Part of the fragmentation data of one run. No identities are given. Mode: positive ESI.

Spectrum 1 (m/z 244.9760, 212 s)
**>50%** 244.975
**15-50%** 120.029
**<15%** 218.044 118.032 181.022 155.010 98.018 145.018 217.049 186.946 225.032 197.044 130.994 154.011 159.988 223.002 146.022 215.006

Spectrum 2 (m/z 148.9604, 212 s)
**>50%** 148.961
**<15%** 120.981 80.958 93.001 96.035 105.026

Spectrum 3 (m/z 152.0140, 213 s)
**>50%** 110.014 129.010 122.993
**15-50%** 123.038 148.990 110.996 138.014 130.992 135.034 123.017 95.988 123.952 124.038

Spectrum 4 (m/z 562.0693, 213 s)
**>50%** 430.992 130.010 245.004
**15-50%** 257.001 249.057 431.994 255.992 216.998
**<15%** 218.005 217.043 193.089 302.987 258.002 314.055 242.992 227.014 342.036 199.022

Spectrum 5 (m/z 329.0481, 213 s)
**>50%** 329.046 148.011 208.009
**<15%** 185.086 119.995 257.872 209.011 182.029 149.018 305.725 286.185 104.012 177.967 236.950 281.053 212.985 120.031 154.004

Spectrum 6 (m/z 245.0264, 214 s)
**>50%** 245.025
**15-50%** 120.029 154.013 219.003
**<15%** 144.027 93.032 228.984 109.021 98.020 128.062 189.994 153.986 239.086 124.977 156.015 220.031 130.994 218.038

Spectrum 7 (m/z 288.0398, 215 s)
**>50%** 242.055
**15-50%** 243.052 172.039 116.020 186.011 110.023 251.043 142.036 288.039 178.061 281.325 259.037 248.089
**<15%** 157.017 107.989 144.017 170.995 180.003

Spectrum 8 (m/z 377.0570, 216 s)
**>50%** 120.031 166.017 287.031
**15-50%** 229.058 315.014 118.035 184.056 219.983
**<15%** 121.033 148.014 268.026 146.001 284.966 257.010 191.994 189.013 288.028 145.973

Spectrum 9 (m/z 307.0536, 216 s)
**>50%** 190.043
**<15%** 172.004 305.054 254.996 191.047 232.073 85.025 144.021 208.000 201.023 267.977 137.001 304.012 255.982 194.970 148.962 161.058 115.953

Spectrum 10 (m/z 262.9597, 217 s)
**>50%** 262.961
**15-50%** 261.014 136.021 120.031 157.070 208.978 221.014 89.979 148.950
**<15%** 143.053 233.966 137.021 141.007 234.971 86.062 200.064 153.002 224.023

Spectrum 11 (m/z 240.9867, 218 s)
**>50%** 208.973
**15-50%** 151.998
**<15%** 209.977 153.005 154.007 194.958 240.989 148.913 176.988 130.941 214.060 153.945 168.996 172.045 191.019 225.059 137.877 197.088

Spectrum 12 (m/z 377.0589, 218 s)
**>50%** 148.015 120.030 241.983 219.982
**15-50%** 229.054 315.018 166.014 118.037 167.050 183.078 144.023 287.030 330.978 364.999 149.022 316.021 245.073 255.987

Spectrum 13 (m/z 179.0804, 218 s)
**>50%** 179.081
**15-50%** 153.075 123.036
**<15%** 121.025 135.027 138.051 166.986 117.031 98.977 141.964 150.063 151.057 154.996 164.018 166.955 122.030 145.003 175.006

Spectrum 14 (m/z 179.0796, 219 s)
**>50%** 179.082 123.040
**15-50%** 122.033 153.067 135.031
**<15%** 162.966 144.993 125.051 154.006 120.037 168.006 102.986 139.022 166.003 148.022 138.029 94.988 145.015

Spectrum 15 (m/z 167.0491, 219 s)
**>50%** 167.046
**15-50%** 84.924 139.066 144.995 120.029
**<15%** 102.925 124.050 146.970 153.993 125.969 151.993 137.056 143.936 149.046 123.019 120.005 149.002 122.030

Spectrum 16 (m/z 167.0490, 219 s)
**>50%** 167.050
**15-50%** 84.923 137.045
**<15%** 139.064 139.029 143.936 149.050 111.045 120.027 121.030 123.985 123.040 150.049 126.924 141.043 112.069 120.915 140.071

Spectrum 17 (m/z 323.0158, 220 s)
**>50%** 323.016
**15-50%** 131.030 276.026 277.030 248.043
**<15%** 261.065 275.032 130.011 204.994 114.040 144.009 232.043 91.020 194.927 213.892 321.013 208.940 119.991

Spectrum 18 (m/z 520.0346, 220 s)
**>50%** 520.034
**15-50%** 463.513 464.015
**<15%** 86.060 250.059 249.061 415.009 221.075 136.023 325.965 464.523 91.017 244.031 485.545 485.048 120.031 215.048 229.062

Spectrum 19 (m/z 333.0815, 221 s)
**>50%** 220.043
**15-50%** 174.059 221.047
**<15%** 187.006 188.065 333.085 196.030 133.045 257.028 220.967 232.829 117.032 139.091 280.050 142.019 175.058 241.990 79.015

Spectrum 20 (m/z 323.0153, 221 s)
**>50%** 323.017
**<15%** 276.024 277.029 248.045 280.995 294.023 321.103 244.029 197.074 179.012 249.039 127.007 209.059 165.076 275.020 110.024 138.000 284.995

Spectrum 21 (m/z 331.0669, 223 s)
**>50%** 187.994 98.942
**15-50%** 146.001 159.027 205.015 130.012
**<15%** 176.916 132.025 285.084 137.020 118.015 329.079 169.991 220.041 206.021 143.007 285.107 174.925

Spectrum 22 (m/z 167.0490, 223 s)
**>50%** 167.052 84.923 120.032
**15-50%** 139.065 153.999 124.029 139.027 137.010 149.961
**<15%** 149.045 130.997 85.927 125.010 160.113 138.935 161.947 141.043 125.936

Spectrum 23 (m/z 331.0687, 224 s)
**>50%** 187.993 98.943
**15-50%** 159.023 145.998 188.999 144.024 205.016 76.012 174.923 132.026 206.022 323.041 130.011 211.003
**<15%** 138.004 148.011 285.083 127.952

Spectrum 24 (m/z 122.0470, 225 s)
**>50%** 105.026
**15-50%** 122.047
**<15%** 103.014 79.034

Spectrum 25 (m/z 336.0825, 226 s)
**>50%** 136.020 182.008
**15-50%** 164.989 122.996
**<15%** 119.000 155.080 183.011 137.020 85.066 91.017 146.985 95.047 165.990 123.999 184.013 280.079 121.011 200.012

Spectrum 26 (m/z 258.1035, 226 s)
**>50%** 132.048 86.061
**15-50%** 127.059
**<15%** 133.051 109.055 258.106 156.005 119.000 243.021 212.113

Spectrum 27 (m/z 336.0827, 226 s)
**>50%** 182.008 136.021
**15-50%** 164.988
**<15%** 119.002 146.982 122.993 137.020 183.012 91.019 290.105 155.083 85.062 144.024 165.991 110.028 95.045 310.085 334.002

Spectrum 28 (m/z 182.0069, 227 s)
**>50%** 182.008
**15-50%** 153.080 155.069
**<15%** 155.053 164.008 137.048 168.981 165.036 164.992 121.022 151.988 119.011 162.994 122.038 140.018 100.070 136.026 142.944

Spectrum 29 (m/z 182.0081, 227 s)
**>50%** 182.008
**15-50%** 155.057 153.077 163.016 164.007
**<15%** 165.029 166.072 90.911 154.081 125.022 131.007 140.016 110.043 139.039 123.043 177.990 138.023 153.038

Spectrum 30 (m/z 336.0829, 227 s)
**>50%** 182.009 136.022 164.988
**15-50%** 284.992 122.994 146.984 155.084
**<15%** 168.999 290.098 331.987 226.040 322.209 155.030 286.957 110.021 288.965 334.181 266.998

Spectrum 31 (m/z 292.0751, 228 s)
**>50%** 120.032 166.020
**<15%** 167.022 121.032 127.059 130.999 149.000

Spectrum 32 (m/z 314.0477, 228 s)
**>50%** 314.049
**<15%** 270.985 188.003 288.972 267.989 116.937 302.014 176.050 198.049 243.983 221.953 289.025 196.008 203.045 215.996 231.972 110.025 84.924

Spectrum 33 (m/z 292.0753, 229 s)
**>50%** 120.032 166.020
**<15%** 167.023 121.036 127.060 103.012 109.057 292.078

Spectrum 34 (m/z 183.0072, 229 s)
**>50%** 104.991 183.008
**15-50%** 164.003
**<15%** 98.056 166.943 154.992 96.990 165.041 140.013 105.994 138.071 161.882 150.907 112.944 102.041 127.072 90.911 130.954

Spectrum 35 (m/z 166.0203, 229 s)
**>50%** 120.032
**15-50%** 122.034 84.930 123.042 103.012 147.032 148.955 138.984
**<15%** 143.939 107.998 109.026 98.059 121.027 97.944 107.018 149.047 139.068 162.942

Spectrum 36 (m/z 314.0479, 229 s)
**>50%** 314.046
**15-50%** 181.063 187.994 281.833 269.063
**<15%** 221.016 179.981 231.062 270.976 288.978 165.038 224.958 242.997 247.052 274.022 241.982 197.993 226.976

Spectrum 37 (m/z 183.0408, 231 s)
**>50%** 183.043
**15-50%** 164.011 155.055 140.050 86.062 127.070 140.018 104.991 157.073 121.026 159.906 113.920 163.951 168.992
**<15%** 117.938 154.004 165.007 114.046

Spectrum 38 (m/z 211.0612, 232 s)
**>50%** 211.061
**<15%** 86.062 98.021 183.077 154.013 184.082 114.047 99.024 138.073 115.048 140.081 155.091 192.025 122.034 161.891 130.956 152.007 127.028

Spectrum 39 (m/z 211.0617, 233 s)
**>50%** 211.062
**15-50%** 86.062
**<15%** 183.077 154.015 114.045 98.021 87.064 138.075 137.016 167.090 127.035 155.021 205.948 157.033 128.042 161.008 153.007 81.006

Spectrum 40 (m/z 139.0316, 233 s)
**>50%** 139.032
**15-50%** 121.027 109.033
**<15%** 111.013 105.986 81.024 116.926 125.993 122.028 96.854 130.017 77.004 123.033

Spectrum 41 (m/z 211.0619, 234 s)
**>50%** 211.062
**15-50%** 86.062
**<15%** 183.079 154.016 98.020 114.046 176.019 155.021 168.074 184.081 158.020 167.052 195.036 155.094 198.957 149.047 168.031 193.060

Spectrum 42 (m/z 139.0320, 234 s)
**>50%** 139.032
**15-50%** 121.028
**<15%** 109.032 122.030 111.053 108.022 122.967 110.039 111.925

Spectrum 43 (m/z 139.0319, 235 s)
**>50%** 139.033
**15-50%** 121.027
**<15%** 109.032 96.030 108.025 92.012 110.032 119.997 122.030 98.018

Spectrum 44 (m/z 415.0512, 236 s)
**>50%** 119.039
**15-50%** 135.027
**<15%** 120.041 107.044 91.019 129.004 136.029

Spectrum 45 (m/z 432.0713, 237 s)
**>50%** 119.039
**15-50%** 135.028 415.049
**<15%** 107.043 120.042 299.996 281.030 147.008 367.004 129.000 232.983 91.018 416.056 111.000 241.992 133.013 165.973 84.994

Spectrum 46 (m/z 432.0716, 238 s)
**>50%** 119.039
**15-50%** 135.028
**<15%** 107.042 281.035 120.041 415.050 299.996 129.003 416.059 91.015 116.941 207.005 232.990 160.950 367.021

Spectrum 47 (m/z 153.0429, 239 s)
**>50%** 153.042
**15-50%** 135.040 123.046
**<15%** 125.019 111.019 137.005 108.013 150.897 130.975 101.982 129.971 110.018 128.925 135.062

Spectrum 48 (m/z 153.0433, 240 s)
**>50%** 153.044
**15-50%** 135.040
**<15%** 123.046 130.991 86.028 144.985 92.997 109.010 136.024 121.030 128.974 122.042 135.016 110.019 95.013

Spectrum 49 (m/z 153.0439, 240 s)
**>50%** 153.043
**15-50%** 135.037
**<15%** 123.047 108.003 84.047 85.043 130.991 107.017 131.926 82.028 133.920 110.932

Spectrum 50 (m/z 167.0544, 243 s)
**>50%** 84.926 167.055
**15-50%** 125.938 161.949 120.033 102.932 144.994 143.939
**<15%** 139.069 151.975 161.006 149.054 152.036 135.043 121.029 136.008 85.042 154.003

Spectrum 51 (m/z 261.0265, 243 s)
**>50%** 144.027 261.027
**15-50%** 245.014 155.025 146.986 159.927 229.989 237.031 217.002
**<15%** 243.072 207.043 233.035 249.024 246.018 248.034 169.018 176.990 98.018

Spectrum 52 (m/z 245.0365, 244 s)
**>50%** 245.036 120.036
**15-50%** 145.998 98.938
**<15%** 115.939 233.044 154.016 223.991 155.926 108.050 155.980 230.022 124.040 153.011 114.023 226.819 121.045 131.001

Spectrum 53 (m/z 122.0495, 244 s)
**>50%** 105.030
**<15%** 106.031

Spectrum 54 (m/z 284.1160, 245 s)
**>50%** 132.052 86.063
**<15%** 238.127 87.066 93.034 135.064 91.019 266.104 133.059 107.044 191.107 240.177 161.924 224.027 83.051 134.033 155.026 207.052

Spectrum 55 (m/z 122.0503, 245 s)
**>50%** 105.031
**15-50%** 122.051 79.028
**<15%** 88.980

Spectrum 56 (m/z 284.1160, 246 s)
**>50%** 132.052 86.062
**<15%** 83.054 130.013 278.994 235.028 274.061 153.070 250.035 135.066 192.933 148.842 186.951 87.069 218.977 209.969 268.037 79.020

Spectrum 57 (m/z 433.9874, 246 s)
**>50%** 433.990
**15-50%** 360.015
**<15%** 388.000 270.002 359.010 282.000 244.008 257.999 241.991 361.018 388.990 256.998 245.019 130.952 242.997 107.044 299.997 318.979

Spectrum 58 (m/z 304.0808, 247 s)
**>50%** 150.002 104.013
**15-50%** 256.094 132.982
**<15%** 155.085 151.004 85.070 304.081 82.041 105.018 258.094 149.965 270.048 151.996 180.105 210.113 205.969 259.056

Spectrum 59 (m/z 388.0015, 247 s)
**>50%** 360.015 388.001 232.012
**15-50%** 243.004 231.006 361.018
**<15%** 204.006 358.000 233.014 244.007 241.995 342.993 216.009 128.001 267.994 155.982 344.995 331.996

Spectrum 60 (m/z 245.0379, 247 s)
**>50%** 120.034 245.034
**15-50%** 217.054 181.025 86.065 154.016
**<15%** 98.023 172.027 198.106 234.027 137.019 210.116 136.909 112.007 188.896 205.950 105.004 119.039

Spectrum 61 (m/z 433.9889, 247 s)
**>50%** 433.992
**15-50%** 360.015 119.042 211.070 130.953 290.054 361.029 387.975
**<15%** 388.001 395.040 400.030 306.100 98.942 232.974 354.038 107.009 135.008 197.060

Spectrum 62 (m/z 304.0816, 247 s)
**>50%** 150.001
**15-50%** 104.012 256.094 132.981
**<15%** 151.005 120.035 257.099 266.897 155.085 139.989 304.085 74.901 84.049 102.933 180.106 200.938 205.053 126.044

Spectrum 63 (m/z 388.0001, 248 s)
**>50%** 360.018 388.001 232.013
**15-50%** 231.005 243.002
**<15%** 270.989 128.000 155.987 361.015 216.001 204.008 233.016 241.994 219.990 333.014 243.993 322.972 171.085

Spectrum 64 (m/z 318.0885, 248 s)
**>50%** 166.024 120.035
**15-50%** 135.066
**<15%** 121.042 167.020 272.108 218.937 238.826 273.103 95.056 232.907 103.016 119.988 226.096 107.009 204.996 284.994 153.069

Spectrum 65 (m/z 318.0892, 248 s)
**>50%** 120.036 166.023
**15-50%** 135.066
**<15%** 272.096 167.029 205.022 233.041 259.999 229.070 288.991 103.016 235.069 144.024 284.051 121.056 202.974 290.312 163.051

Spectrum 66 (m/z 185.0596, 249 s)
**>50%** 185.058
**15-50%** 84.929 157.079 143.924 182.008
**<15%** 74.997 145.982 122.053 156.022 140.047 150.902 156.054 91.020 160.994 138.013 148.906 181.873 86.064

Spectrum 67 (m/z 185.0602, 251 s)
**>50%** 185.060
**15-50%** 86.064 152.016 112.071 173.015 161.010 157.075 163.045 83.054 140.071 161.042 130.885 170.017 116.907 130.000
**<15%** 119.916 167.052 114.045

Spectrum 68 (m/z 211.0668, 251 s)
**>50%** 211.066
**15-50%** 86.063
**<15%** 98.024 154.016 138.077 114.049 183.082 166.062 155.017 189.040 83.054 168.081 186.903 158.984 87.063 154.995 143.035 122.040

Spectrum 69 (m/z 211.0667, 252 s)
**>50%** 211.067
**15-50%** 86.065
**<15%** 98.022 114.047 138.074 183.081 154.020 184.083 155.100 126.038 127.058 192.042 83.056 169.038 180.008 99.027 167.086 110.034

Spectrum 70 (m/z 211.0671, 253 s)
**>50%** 211.067
**15-50%** 86.063
**<15%** 183.084 98.025 154.017 114.052 138.075 87.067 125.022 187.025 153.006 161.950 193.004 122.038 115.051 202.007 155.008 155.082

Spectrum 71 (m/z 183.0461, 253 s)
**>50%** 155.060 86.065 183.043 164.007 127.080
**15-50%** 135.050 163.003 179.958 140.019 122.030 168.004 74.946 147.018 157.071 168.998 148.963 156.006 141.900

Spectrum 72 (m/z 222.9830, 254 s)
**>50%** 198.883 190.938
**15-50%** 137.056 113.971 183.021 206.957 86.065 83.984 132.963 96.904 150.968 219.791 180.874 148.963 205.119 203.012 208.936 180.998

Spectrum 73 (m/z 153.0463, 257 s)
**>50%** 153.047
**15-50%** 135.041
**<15%** 83.017 80.019 109.035 123.054 130.996

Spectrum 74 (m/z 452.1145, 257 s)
**>50%** 311.142
**15-50%** 312.146 434.116 316.990
**<15%** 237.128 371.064 215.984 391.095 280.170 419.707 452.115 281.150 240.018 184.053 409.952 224.022 137.987 174.996

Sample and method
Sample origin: Escherichia coli
Instrument: maXis 4G
Preparation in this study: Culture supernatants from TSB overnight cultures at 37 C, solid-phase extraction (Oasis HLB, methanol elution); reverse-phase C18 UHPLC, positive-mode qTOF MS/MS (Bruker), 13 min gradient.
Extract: solid-phase extraction, methanol eluate
Medium: tryptic soy broth
Material: culture supernatant
Dataset: AMG Bloom Attack
